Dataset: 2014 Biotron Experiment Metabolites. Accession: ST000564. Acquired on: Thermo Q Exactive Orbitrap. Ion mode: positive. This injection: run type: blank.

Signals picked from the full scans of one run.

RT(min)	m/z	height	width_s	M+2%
12.88	270.243	3.9e4	14	-
12.88	110.522	2.6e5	6	-
12.88	89.507	2.0e5	8	-
12.88	230.248	1.5e5	23	-
12.88	250.238	4.8e4	4	-
12.88	145.123	4.2e4	4	-
12.89	208.099	1.9e5	4	-
12.89	281.248	1.4e5	5	-
12.89	94.547	5.8e4	5	-
12.90	186.186	8.3e4	7	-
12.90	299.259	1.9e5	5	-
12.90	219.138	1.2e5	5	-
12.90	317.269	4.1e4	6	-
12.91	214.253	7.7e4	47	-
12.91	83.045	6.5e4	13	-
12.91	102.062	4.4e4	10	-
12.92	269.211	9.7e4	5	-
12.93	295.227	1.7e5	7	-
12.93	83.053	1.7e5	4	-
12.93	83.072	5.9e4	4	-
12.94	296.258	5.5e4	6	-
12.94	219.175	4.9e4	4	-
12.94	334.235	3.7e5	5	-
12.94	336.251	3.3e5	5	-
12.94	314.269	2.0e5	5	-
12.94	137.071	8.8e4	163	-
12.95	312.254	1.4e5	5	-
12.95	297.242	7.7e4	5	-
12.95	271.146	5.0e4	28	-
12.98	320.256	1.2e5	8	-
12.98	280.264	1.4e5	8	-
12.98	113.036	4.7e4	7	-
12.99	478.293	6.1e4	5	-
13.00	227.201	4.2e4	10	-
13.01	89.507	2.1e5	2	-
13.02	158.964	1.3e5	9	-
13.02	124.076	8.6e4	130	-
13.02	110.522	2.4e5	14	-
13.03	158.964	1.2e5	11	-
13.03	251.164	4.1e4	4	-
13.04	112.039	4.0e4	4	-
13.05	231.159	6.9e4	5	-
13.05	82.022	5.3e4	2	-
13.05	113.036	4.7e4	8	-
13.07	111.044	5.0e4	5	-
13.07	219.138	1.0e5	5	-
13.08	317.268	9.6e4	5	-
13.08	281.248	1.2e5	5	-
13.08	171.102	5.7e4	5	-
13.09	299.259	2.7e5	5	-
13.09	335.219	1.7e5	6	-
13.09	83.081	1.1e5	3	-
13.09	234.162	4.4e4	6	-
13.09	339.251	4.3e4	4	-
13.10	82.023	4.1e4	8	-
13.12	101.061	8.7e4	14	-
13.12	101.045	4.8e4	27	-
13.12	205.159	6.2e4	25	-
13.12	390.298	5.1e4	7	-
13.12	496.340	4.3e4	28	-
13.15	258.243	6.5e4	5	-
13.16	259.190	5.5e4	3	-
13.17	89.507	2.0e5	3	-
13.17	297.242	8.3e4	7	-
13.18	333.204	5.6e4	24	-
13.18	113.036	4.4e4	22	-
13.18	320.256	1.3e5	14	-
13.18	411.770	4.4e4	46	-
13.19	520.340	1.2e5	5	-
13.19	332.220	8.6e4	7	-
13.19	94.547	4.6e4	10	-
13.19	111.044	4.9e4	4	-
13.20	292.225	3.9e4	9	-
13.20	89.507	2.0e5	3	-
13.21	110.522	2.2e5	3	-
13.22	83.042	1.4e5	1	-
13.22	197.190	7.1e4	11	-
13.22	337.235	4.5e4	6	-
13.24	295.227	2.0e5	13	-
13.24	83.081	1.6e5	4	-
13.24	174.068	4.8e4	5	-
13.24	101.099	4.7e4	5	-
13.24	179.107	4.6e4	8	-
13.24	83.053	1.6e5	2	-
13.25	209.154	2.2e5	4	-
13.25	239.128	2.0e5	4	-
13.25	522.356	7.9e4	39	-
13.25	141.091	1.0e5	7	-
13.27	281.267	4.0e4	15	-
13.27	83.041	1.7e5	4	-
13.27	295.191	1.2e5	7	-
13.27	316.225	1.1e5	18	-
13.28	126.078	1.2e5	55	-
13.28	217.123	5.2e4	10	-
13.28	255.232	4.3e4	18	-
13.29	83.082	1.3e5	2	-
13.29	82.023	5.9e4	7	-
13.30	313.236	1.0e5	15	-
13.30	308.279	6.3e4	10	-
13.31	197.154	6.3e4	8	-
13.31	280.264	2.2e5	13	-
13.31	83.041	1.6e5	3	-
13.32	158.964	1.2e5	7	-
13.32	183.081	5.1e5	5	-
13.32	89.507	1.9e5	4	-
13.33	249.221	1.3e5	7	-
13.33	237.185	5.4e4	13	-
13.33	292.225	4.5e4	4	-
13.33	412.777	1.2e5	88	-
13.33	255.196	4.2e4	5	-
13.34	270.243	5.0e4	6	-
13.35	158.964	1.1e5	2	-
13.35	214.217	4.8e5	19	-
13.35	83.041	1.5e5	2	-
13.37	294.243	2.6e5	7	-
13.37	83.053	1.5e5	7	-
13.37	336.251	5.0e4	8	-
13.37	90.527	4.7e5	30	-
13.37	101.099	4.8e4	6	-
13.37	335.238	4.6e4	7	-
13.38	81.521	5.2e5	4	-
13.38	83.081	1.6e5	5	-
13.38	105.045	5.0e4	7	-
13.38	315.253	9.6e4	5	-
13.39	337.235	4.7e4	7	-
13.40	398.762	1.5e5	116	-
13.40	75.064	1.3e5	198	-
13.40	297.242	1.3e5	7	-
13.40	144.077	3.9e4	26	-
13.41	89.507	2.1e5	4	-
13.42	158.964	1.4e5	65	-
13.42	112.051	8.6e4	146	-
13.43	97.040	6.8e4	157	-
13.43	138.092	4.0e4	21	-
13.44	89.507	1.5e5	4	-
13.44	215.220	7.1e4	18	-
13.44	83.081	1.7e5	6	-
13.44	83.042	1.4e5	2	-
13.44	112.040	3.9e4	17	-
13.45	149.071	5.2e4	29	-
13.45	83.069	1.8e5	12	-
13.46	269.211	2.0e5	6	-
13.46	506.288	4.8e4	12	-
13.47	127.087	1.5e5	322	-
13.47	83.047	4.2e4	3	-
13.48	98.061	6.1e4	95	-
13.48	152.082	5.9e4	24	-
13.49	84.045	1.5e5	323	-
13.49	362.266	5.1e4	6	-
13.50	81.521	4.1e5	1	-
13.50	111.056	2.0e5	195	-
13.50	83.041	1.8e5	6	-
13.50	292.225	6.2e4	4	-
13.51	267.172	8.2e4	4	-
13.51	270.243	6.8e4	4	-
13.51	399.263	8.1e4	50	-
13.51	231.211	6.8e4	11	-
13.52	413.279	5.5e4	35	-
13.53	89.507	1.7e5	2	-
13.53	81.521	4.3e5	2	-
13.53	167.071	1.3e5	4	-
13.55	75.056	6.7e4	125	-
13.58	136.087	1.7e5	204	-
13.58	133.076	1.6e5	136	-
13.58	110.061	1.2e5	198	-
13.58	136.076	4.3e4	53	-
13.58	81.521	4.2e5	12	-
13.58	126.078	1.3e5	50	-
13.59	127.112	8.6e4	6	-
13.59	172.134	5.9e4	14	-
13.59	215.164	8.0e4	5	-
13.60	110.522	2.2e5	25	-
13.61	83.081	1.8e5	3	-
13.61	154.061	3.9e4	27	-
13.62	459.356	4.9e4	4	-
13.64	136.062	9.5e4	159	-
13.64	155.107	8.7e4	7	-
13.64	394.329	6.8e4	5	-
13.64	330.264	9.6e4	7	-
13.64	372.347	8.1e4	5	-
13.65	311.221	1.3e5	15	-
13.66	149.023	8.4e4	5	-
13.66	355.224	6.1e4	5	-
13.66	352.306	5.2e4	4	-
13.66	249.185	7.9e4	5	-
13.66	293.211	6.6e4	18	-
13.67	335.219	1.9e5	7	-
13.67	167.034	9.4e4	4	-
13.67	279.159	1.8e5	5	-
13.67	83.053	1.7e5	2	-
13.67	297.242	9.2e4	7	-
13.68	83.041	1.8e5	1	-
13.68	333.204	9.5e4	8	-
13.68	101.060	7.0e4	7	-
13.68	83.077	6.6e4	8	-
13.68	83.046	6.0e4	5	-
13.68	338.108	9.8e4	4	-
13.69	332.149	6.5e4	4	-
13.69	101.045	4.1e4	2	-
13.70	149.060	1.6e5	5	-
